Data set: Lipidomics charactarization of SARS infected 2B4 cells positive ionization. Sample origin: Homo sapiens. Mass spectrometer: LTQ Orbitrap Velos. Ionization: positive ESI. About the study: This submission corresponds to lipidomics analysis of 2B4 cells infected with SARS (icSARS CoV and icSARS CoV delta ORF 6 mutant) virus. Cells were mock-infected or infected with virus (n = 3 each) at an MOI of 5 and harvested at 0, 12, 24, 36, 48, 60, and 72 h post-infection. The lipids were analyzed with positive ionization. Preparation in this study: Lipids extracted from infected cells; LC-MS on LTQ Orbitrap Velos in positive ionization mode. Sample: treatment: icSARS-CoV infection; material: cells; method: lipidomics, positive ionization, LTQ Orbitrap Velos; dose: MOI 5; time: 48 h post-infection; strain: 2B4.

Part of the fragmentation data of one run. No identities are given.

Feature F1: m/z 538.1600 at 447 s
280.9722, 7
282.0264, 5
282.9861, 8
423.9441, 3
477.8407, 10
493.3432, 3
494.2023, 3
496.9389, 13
497.8943, 4
503.2639, 4
505.1130, 33
514.8766, 3
519.4539, 10
520.2081, 41
521.1368, 100
521.9413, 7
529.0671, 4
529.8513, 3

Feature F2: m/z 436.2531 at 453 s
209.0756, 3
251.1140, 5
303.1307, 4
322.1660, 6
322.9925, 7
324.9243, 2
342.3324, 3
342.9752, 8
347.1111, 3
354.0595, 6
376.0543, 3
377.2695, 3
380.1888, 5
390.0284, 6
392.1348, 4
394.7916, 8
395.8214, 3
400.3186, 4
401.2361, 13
405.6681, 2
407.8458, 2
413.2053, 3
414.0291, 4
417.3967, 5
418.2943, 48
419.2159, 100
427.0563, 11
427.9470, 17

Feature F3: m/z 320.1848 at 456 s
135.0125, 24
249.1609, 3
250.2011, 3
257.1125, 4
285.1314, 4
292.0158, 3
302.2110, 36
303.1023, 100

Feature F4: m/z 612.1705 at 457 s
91.0572, 7
99.8725, 7
131.0092, 6
133.0660, 7
133.0854, 14
149.0450, 15
167.0572, 7
193.0489, 12
221.0845, 22
223.0801, 14
239.0945, 15
281.0519, 9
285.0095, 37
286.0113, 12
287.0069, 25
299.0604, 20
301.0595, 14
355.0687, 59
356.0688, 39
357.0661, 100
385.0894, 9
402.9836, 10
417.0338, 9
420.9884, 7
458.7509, 6
534.9757, 15
555.2240, 6
595.9395, 12

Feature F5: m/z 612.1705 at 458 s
221.0582, 5
237.1808, 3
268.0914, 2
283.2558, 3
355.0675, 37
356.0645, 21
357.0826, 62
371.2444, 3
373.0782, 6
429.2616, 8
498.1534, 9
536.7440, 3
541.4406, 3
552.2997, 3
559.3590, 4
568.3656, 4
570.8618, 7
577.1634, 68
579.2389, 8
586.4110, 4
593.4411, 7
594.4112, 35
595.2086, 100
596.0052, 8
600.5638, 8
601.2624, 5
602.2864, 2
603.3577, 3

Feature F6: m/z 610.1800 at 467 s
91.0573, 4
133.0856, 3
149.0447, 13
167.0551, 4
184.0725, 2
221.0838, 23
225.0423, 3
239.0947, 15
275.0309, 2
281.0505, 12
285.0089, 37
299.0609, 19
344.9759, 7
355.0692, 100
400.9838, 9
415.0352, 8
418.9934, 8

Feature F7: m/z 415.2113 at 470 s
91.0451, 3
119.0506, 100
126.9791, 6
133.0035, 5
227.0924, 8
247.0682, 3
277.0694, 7
279.0889, 3
295.0867, 27
397.2421, 25
398.1782, 3
406.0410, 3

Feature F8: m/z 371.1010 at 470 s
91.0574, 13
95.0852, 2
133.0860, 3
149.0443, 10
151.0412, 2
165.0881, 10
166.0921, 5
167.0545, 2
195.0978, 4
215.1748, 2
221.1508, 3
233.1507, 3
256.1595, 2
266.9966, 4
268.9780, 8
281.0493, 4
283.0479, 2
285.0091, 100
295.1913, 2
299.0609, 6
301.0581, 4
301.1175, 6
339.0380, 3
353.1744, 2
355.0694, 37

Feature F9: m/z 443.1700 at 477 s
119.0414, 66
132.9830, 16
135.0964, 4
158.9065, 24
163.0348, 10
220.9955, 7
243.0961, 6
255.1764, 4
279.0729, 16
281.1591, 4
291.0857, 21
293.0758, 19
309.0756, 84
323.0688, 4
329.1059, 4
349.1454, 4
371.1805, 4
383.2785, 6
397.0693, 6
401.9029, 16
407.2694, 5
413.2238, 26
415.2116, 4
424.3850, 12
425.2228, 100
426.2489, 26
433.8652, 9
434.8358, 19

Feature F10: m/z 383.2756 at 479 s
165.0092, 26
209.0382, 26
247.1243, 11
269.1120, 100
313.1204, 48
337.1954, 5
365.1698, 7

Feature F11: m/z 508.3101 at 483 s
367.3965, 2
401.2076, 10
419.2290, 8
421.3434, 3
464.2575, 2
466.9974, 2
473.2066, 5
490.1429, 17
491.2547, 100
491.9241, 4
499.1330, 3
499.8069, 4

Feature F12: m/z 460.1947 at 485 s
377.9933, 39
379.9589, 13
414.1123, 5
415.1848, 8
416.2437, 2
418.8291, 34
425.2285, 5
430.2735, 2
436.8816, 6
442.2658, 23
443.1742, 100
451.1182, 5
451.8640, 3

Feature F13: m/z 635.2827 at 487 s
412.0956, 7
467.1692, 55
516.6136, 5
521.0003, 17
554.3584, 5
563.3076, 5
573.5095, 5
575.4368, 12
582.4169, 6
589.3680, 5
591.3238, 12
593.1974, 5
594.0340, 6
599.3397, 9
600.3362, 29
604.3668, 5
605.3083, 7
607.3779, 5
612.7622, 5
616.4487, 11
617.3821, 100
618.3317, 71
619.1955, 9
623.7249, 7
624.4410, 6
625.7255, 8
626.5486, 19
627.5067, 8

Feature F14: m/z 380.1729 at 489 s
95.0850, 25
103.9805, 16
107.9667, 30
180.9800, 94
198.9908, 73
210.1862, 22
265.1756, 26
272.0587, 17
282.2791, 36
299.0172, 100
309.2042, 64
374.9311, 27

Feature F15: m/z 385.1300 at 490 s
120.0444, 3
165.0882, 100
166.0803, 8
166.0925, 41
181.1194, 9
182.1238, 5
193.0494, 4
202.9619, 15
209.1144, 5
210.1181, 4
220.9724, 20
247.1664, 5
248.1697, 7
263.0453, 4
269.1717, 14
270.1751, 23
271.1776, 2
341.0654, 3

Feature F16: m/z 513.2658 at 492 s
399.1204, 13
413.2414, 8
415.3234, 4
419.1941, 7
427.2112, 8
431.1632, 8
433.2795, 5
439.0886, 6
441.2961, 27
443.3356, 9
450.5223, 5
451.2541, 6
452.9660, 15
457.2617, 10
467.3453, 11
469.2329, 12
471.8338, 37
477.2137, 13
478.2810, 14
483.3794, 27
489.9873, 10
494.4697, 13
495.2955, 100
496.2029, 73
501.5658, 12
504.1767, 30
504.9229, 93
513.2670, 79

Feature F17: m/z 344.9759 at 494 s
155.0395, 31
173.0551, 39
199.0526, 3
213.0810, 4
217.0497, 26
241.0844, 9
242.0280, 3
271.2453, 2
281.0937, 3
283.1583, 2
285.1082, 3
288.2852, 8
289.2050, 5
298.2127, 3
299.1520, 4
301.2521, 3
309.1502, 7
310.1538, 5
313.2059, 2
314.9961, 3
317.2204, 4
326.1475, 18
327.1607, 100
328.1495, 21
329.0046, 8
336.1565, 3

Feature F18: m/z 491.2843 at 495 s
253.0879, 5
281.1995, 4
377.0493, 4
397.1065, 5
401.2145, 5
403.1874, 4
409.1272, 11
411.2959, 8
414.2551, 8
415.2426, 5
417.3912, 5
419.1761, 14
431.3005, 13
432.2186, 50
435.2002, 46
445.2259, 9
446.3544, 4
447.3092, 18
455.2122, 10
456.2763, 8
461.1650, 14
463.2684, 4
473.2124, 75
474.0649, 67
474.9798, 6
479.8142, 5
482.1586, 22
482.8698, 100

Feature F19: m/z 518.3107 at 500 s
172.9940, 6
377.1813, 9
413.2098, 4
418.2870, 4
431.1987, 11
442.1834, 25
455.2511, 7
459.0923, 5
462.2759, 7
472.3044, 9
473.3752, 6
474.2933, 6
475.3414, 5
477.0028, 8
477.8708, 9
482.1811, 7
483.2059, 27
487.2663, 6
488.3390, 14
495.1468, 6
500.1379, 54
501.1592, 100
501.9672, 9
506.6846, 8
507.4865, 5
508.6199, 7
509.4965, 44
510.3181, 5

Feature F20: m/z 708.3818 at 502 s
184.0015, 4
401.3470, 3
491.3762, 5
523.3346, 5
527.5513, 3
529.2772, 39
545.0650, 4
573.3767, 4
594.1350, 4
601.2582, 29
619.2893, 49
628.3261, 3
637.5117, 2
646.4250, 3
648.3531, 4
651.5647, 3
655.2639, 4
662.4835, 4
664.2999, 4
673.2344, 48
677.4978, 2
680.4182, 3
689.7417, 3
690.3945, 59
691.3674, 100
696.5574, 6
699.2127, 3
700.0399, 4

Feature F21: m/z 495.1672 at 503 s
119.0321, 21
265.2249, 9
271.0425, 29
286.2464, 2
377.0942, 34
415.2127, 100
435.3224, 2
439.1676, 5
449.2533, 4
451.2811, 3
453.8422, 14
459.4452, 2
460.3387, 4
465.0861, 3
471.8134, 3
476.4375, 5
477.2643, 28
478.1042, 12
483.7661, 2
486.1910, 8
486.8945, 4

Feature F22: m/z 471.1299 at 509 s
119.1038, 8
209.1275, 4
221.1135, 5
226.1343, 6
227.1492, 5
228.2244, 7
244.0920, 26
300.2519, 6
356.3168, 4
357.1594, 10
369.1653, 5
371.1646, 15
381.2157, 6
385.1037, 17
401.1816, 14
411.1854, 8
415.2010, 6
425.2538, 9
427.1588, 7
435.2124, 7
436.3346, 6
441.2989, 24
443.2700, 7
452.3128, 18
453.2552, 100
454.2168, 47
462.0164, 15
462.8276, 6

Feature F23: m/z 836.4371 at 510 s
517.2385, 4
651.5386, 35
652.3255, 2
748.6564, 2
757.4308, 3
801.4357, 27
817.8443, 2
818.6369, 9
819.4380, 100

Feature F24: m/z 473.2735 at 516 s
183.0542, 5
201.0601, 41
255.1335, 42
273.1472, 53
327.1949, 8
329.1263, 3
345.1845, 2
401.2094, 100
429.0943, 2
455.2546, 47

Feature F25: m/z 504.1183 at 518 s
108.0567, 3
282.1396, 4
385.0950, 5
411.0262, 9
417.2127, 4
422.1616, 4
431.1826, 11
443.3591, 4
444.1879, 8
447.2476, 7
448.2141, 6
451.3162, 3
457.3615, 3
458.2884, 6
459.2504, 8
460.2821, 10
461.4172, 4
463.0828, 4
468.2218, 6
469.2019, 31
473.3812, 5
476.3424, 4
481.0346, 4
485.2479, 17
486.2659, 64
487.2023, 100
492.2662, 7
494.7145, 13

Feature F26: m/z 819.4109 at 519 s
329.3038, 3
345.1798, 4
457.3284, 4
501.2156, 4
517.2307, 100
535.1370, 5
620.5386, 4
629.4069, 5
633.5458, 4
634.5775, 20
673.5191, 4
705.3348, 4
731.6569, 3
739.3823, 5
757.3926, 30
766.4844, 3
774.3831, 3
775.4702, 5
776.4684, 2
777.5092, 4
782.9061, 2
783.6903, 6
784.5760, 7
800.8427, 11
801.4759, 60
802.5077, 23
810.3988, 2
811.0833, 3

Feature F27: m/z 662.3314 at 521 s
193.0513, 20
209.0890, 7
477.2708, 78
493.2686, 51
527.0348, 7
528.1850, 7
529.2932, 11
543.2295, 8
547.4256, 11
548.2740, 9
564.6962, 7
571.2632, 7
589.3361, 10
601.3712, 11
609.3313, 8
616.2966, 7
617.3946, 6
618.4531, 6
619.3711, 28
626.5204, 8
627.3390, 39
635.6742, 6
643.5291, 11
644.4553, 100
645.3820, 83
651.0527, 11
653.2232, 15
654.0445, 12

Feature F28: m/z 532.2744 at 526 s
209.0601, 3
210.1449, 3
303.1406, 4
359.4256, 3
397.2310, 3
411.1375, 3
413.1648, 10
415.2644, 3
418.1037, 4
441.2062, 27
445.2676, 3
453.2704, 8
459.1836, 12
471.3072, 5
472.3225, 3
486.3228, 4
487.3050, 3
488.2961, 3
496.2840, 3
497.2700, 95
501.3864, 2
502.3951, 3
504.2238, 5
513.3768, 7
514.3137, 30
515.2520, 100
522.6943, 5
523.5234, 14

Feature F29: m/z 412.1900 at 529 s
209.0741, 21
227.0526, 62
395.1094, 100

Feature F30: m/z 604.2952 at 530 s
135.0417, 9
260.0764, 2
265.2065, 5
273.1602, 2
375.1170, 2
419.1523, 5
467.2686, 6
469.2443, 9
485.1917, 11
487.2632, 4
490.1825, 2
493.2745, 60
497.3693, 4
513.2067, 61
525.3387, 4
531.1793, 16
543.3173, 8
560.3837, 2
561.3079, 2
568.5056, 7
569.2975, 100
586.3817, 29
587.2850, 60
592.7503, 3
595.5924, 13

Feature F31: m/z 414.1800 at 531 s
209.0818, 20
225.1671, 2
226.1508, 10
227.1058, 6
228.0610, 3
229.0591, 62
243.1716, 7
244.1684, 3
395.2933, 6
397.1631, 100

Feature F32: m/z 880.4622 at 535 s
518.1501, 4
547.1175, 6
553.3559, 5
608.5958, 7
619.5730, 5
620.4191, 9
673.5830, 5
727.2795, 5
761.9313, 4
766.3082, 6
789.3860, 5
793.6494, 7
798.6257, 7
799.6061, 4
801.7379, 4
818.6136, 12
821.1822, 6
822.4400, 5
827.5609, 12
829.4902, 19
834.3336, 4
836.4288, 6
844.5765, 10
845.4410, 100
846.3705, 7
847.2122, 5
862.4666, 57
863.4987, 53

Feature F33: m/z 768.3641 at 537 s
111.0441, 4
155.0701, 53
173.0806, 100
184.0733, 6
199.0961, 3
217.1067, 94
345.1537, 61
389.1797, 55
517.2260, 7
561.2549, 7
689.3014, 2

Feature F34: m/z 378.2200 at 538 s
106.0639, 22
135.0802, 22
186.1212, 18
191.1074, 33
192.1103, 40
193.1131, 30
209.1149, 40
210.1184, 27
211.1213, 45
229.0766, 17
233.1516, 22
249.1458, 56
253.1585, 21
267.9098, 27
268.8667, 15
269.2200, 19
272.1067, 17
295.1876, 100
331.2233, 34
332.2241, 28

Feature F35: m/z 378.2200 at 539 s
134.9882, 2
173.0251, 6
174.0261, 7
175.0128, 3
191.0378, 10
192.0495, 14
193.0609, 9
209.0425, 67
210.0486, 100
211.0569, 73
307.1162, 3
342.1257, 5
343.1257, 12
360.1732, 4
361.1528, 11

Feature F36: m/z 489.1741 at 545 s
227.1941, 3
342.1879, 3
375.0142, 4
383.0944, 3
395.1413, 6
401.1212, 5
409.2694, 8
413.3682, 3
415.0962, 5
429.2212, 10
430.1663, 24
433.2729, 14
441.2952, 4
443.1897, 8
445.2180, 7
446.2016, 3
453.0888, 10
454.2106, 4
457.2708, 4
459.2233, 14
461.2681, 6
470.3705, 8
471.2070, 100
472.1095, 35
472.7895, 3
477.8641, 5
480.0219, 11
480.8000, 23

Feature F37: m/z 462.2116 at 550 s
311.1142, 3
358.2408, 3
369.1433, 9
380.1385, 2
416.2394, 3
418.3454, 3
426.1427, 2
427.1709, 10
431.2897, 3
444.2899, 35
445.2045, 100
453.2205, 6
453.8936, 4

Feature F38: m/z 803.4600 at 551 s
199.1343, 2
285.0844, 2
329.1432, 5
439.2648, 2
457.2754, 4
483.2546, 6
501.2659, 100
519.2526, 9
604.5385, 3
617.6276, 2
618.5207, 14
697.5682, 2
715.5594, 2
723.4036, 3
741.4225, 50
759.4689, 2
767.4951, 3
768.3983, 11
785.4243, 43
786.4271, 12

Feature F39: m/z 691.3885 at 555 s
172.9901, 9
294.8529, 7
345.1459, 13
346.2203, 19
347.1266, 20
419.2079, 11
471.9896, 8
529.2767, 46
547.3469, 42
555.1017, 9
572.5573, 8
577.3932, 14
587.8410, 8
593.3884, 8
597.0867, 9
601.3293, 79
619.3317, 41
645.3062, 8
655.4836, 13
656.3397, 32
663.3358, 8
673.3338, 100
674.3458, 62
675.2932, 9
679.7772, 19
682.1479, 7
683.0165, 21
691.3915, 46

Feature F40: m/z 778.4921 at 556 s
392.3155, 3
560.2178, 3
579.6332, 2
593.5250, 8
601.4031, 2
605.5898, 4
619.4911, 2
643.3923, 2
644.4631, 3
645.3563, 14
671.4536, 3
689.3356, 5
725.5593, 3
734.4414, 3
735.5175, 2
742.5690, 3
743.3779, 23
751.7553, 3
760.3304, 25
761.3674, 100

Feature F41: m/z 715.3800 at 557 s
199.2019, 4
431.2484, 4
481.3549, 5
529.3030, 3
549.9904, 3
561.0165, 3
581.2794, 4
609.3123, 4
615.5339, 4
617.5502, 5
622.2076, 5
635.4327, 3
642.3939, 5
643.4113, 8
653.6086, 7
655.4222, 3
665.3815, 3
669.3921, 3
671.3419, 6
679.5400, 9
680.4687, 22
683.4099, 3
685.2913, 3
687.2113, 3
697.5180, 100
698.3801, 34
703.7847, 5
706.6808, 4

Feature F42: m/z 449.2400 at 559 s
135.0103, 7
136.0058, 3
147.0114, 14
147.9849, 4
173.0718, 22
174.0654, 14
191.0748, 55
192.0759, 36
209.0888, 5
210.0910, 3
263.1169, 6
264.1941, 6
279.1271, 4
280.1336, 4
281.1272, 100
282.1211, 83
305.1425, 3
306.1636, 6
323.1636, 5
324.1648, 8
342.1763, 3
393.0800, 36
395.1943, 5
396.1937, 14
413.2043, 29
414.1979, 72
431.2650, 10
432.2403, 17

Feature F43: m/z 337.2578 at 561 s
87.0879, 7
115.0694, 8
117.0369, 9
129.0628, 8
143.0519, 11
145.0885, 39
147.0911, 6
173.0592, 10
175.0834, 10
201.0975, 5
203.1325, 100
221.1336, 13
261.1670, 78
279.2207, 13
291.1988, 3
301.1735, 2
319.1933, 31
320.1694, 2

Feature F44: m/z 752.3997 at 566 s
209.0652, 26
567.2963, 100
567.9025, 5
717.3937, 3
734.4747, 7
735.4019, 30

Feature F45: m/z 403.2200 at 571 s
128.9926, 5
129.9895, 2
183.0425, 2
184.0530, 2
185.0668, 2
201.0561, 39
202.0659, 37
203.0515, 38
256.1191, 2
257.1193, 3
311.1230, 4
312.1180, 7
313.1213, 19
329.1301, 11
330.1496, 31
331.1404, 100
385.1953, 29
386.0950, 4

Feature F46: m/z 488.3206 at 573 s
119.0353, 8
133.0253, 9
173.0466, 5
190.9958, 7
259.2014, 12
303.1823, 7
321.1383, 15
337.1318, 13
338.1436, 5
354.2379, 5
374.1989, 5
377.1595, 13
382.1748, 7
386.2928, 8
394.1508, 16
401.2985, 5
412.3296, 6
432.2620, 6
442.2616, 19
444.3130, 7
445.0902, 21
452.2852, 6
453.2025, 51
457.3663, 6
470.2818, 99
471.2588, 100
479.3044, 16
479.9734, 13

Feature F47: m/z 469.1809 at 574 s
173.0543, 6
227.1108, 2
241.1895, 2
242.1085, 2
245.1360, 7
257.1069, 3
301.0967, 3
317.1732, 4
319.1065, 5
335.1344, 6
367.1474, 23
375.1330, 4
383.0606, 3
384.1410, 4
385.1045, 3
395.2144, 5
396.2320, 2
397.1932, 5
413.1813, 35
423.2771, 2
433.3067, 4
434.3166, 3
439.2728, 2
441.2001, 3
450.2852, 39
451.2731, 100
452.2953, 10
460.4699, 2

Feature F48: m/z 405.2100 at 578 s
103.0022, 3
135.0334, 18
136.0415, 10
173.0627, 9
174.0515, 7
191.0774, 18
192.0691, 15
203.0883, 3
209.0761, 3
210.0854, 2
219.0732, 9
220.0685, 10
237.0797, 100
238.0574, 96
238.7373, 6
306.2370, 3
332.1658, 3
333.1389, 3
370.1382, 5
387.1996, 6

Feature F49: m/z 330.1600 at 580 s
128.9926, 8
130.0750, 3
184.1466, 4
201.0731, 49
202.0621, 80
202.9849, 3
210.1981, 5
229.1669, 3
230.1688, 20
241.2213, 4
242.2281, 3
254.1565, 4
258.0811, 4
267.1752, 6
268.2620, 4
270.2574, 4
273.1672, 4
274.0707, 9
283.1607, 4
284.1414, 8
288.1772, 3
294.1784, 11
295.1636, 10
301.3072, 3
302.2318, 6
311.2071, 25
312.1697, 100
313.1599, 41

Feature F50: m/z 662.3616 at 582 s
555.3060, 16
573.2897, 90
576.1707, 4
577.1712, 5
627.3499, 11
643.6049, 3
644.5173, 17
645.3466, 100
645.9813, 5
653.2926, 11
654.0005, 7

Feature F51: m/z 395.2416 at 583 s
83.0512, 4
85.0344, 4
101.0267, 3
175.1583, 4
191.1006, 2
201.0333, 16
203.0889, 7
221.1043, 100
227.0574, 21
228.0895, 29
235.2126, 2
239.1086, 4
245.1006, 3
261.1672, 5
277.1728, 40
281.2030, 3
289.2336, 3
295.1745, 8
321.2583, 3
325.2755, 2
339.1636, 41
347.2251, 10
349.2009, 3
365.2509, 3
367.1804, 3
377.2367, 35
378.1792, 18
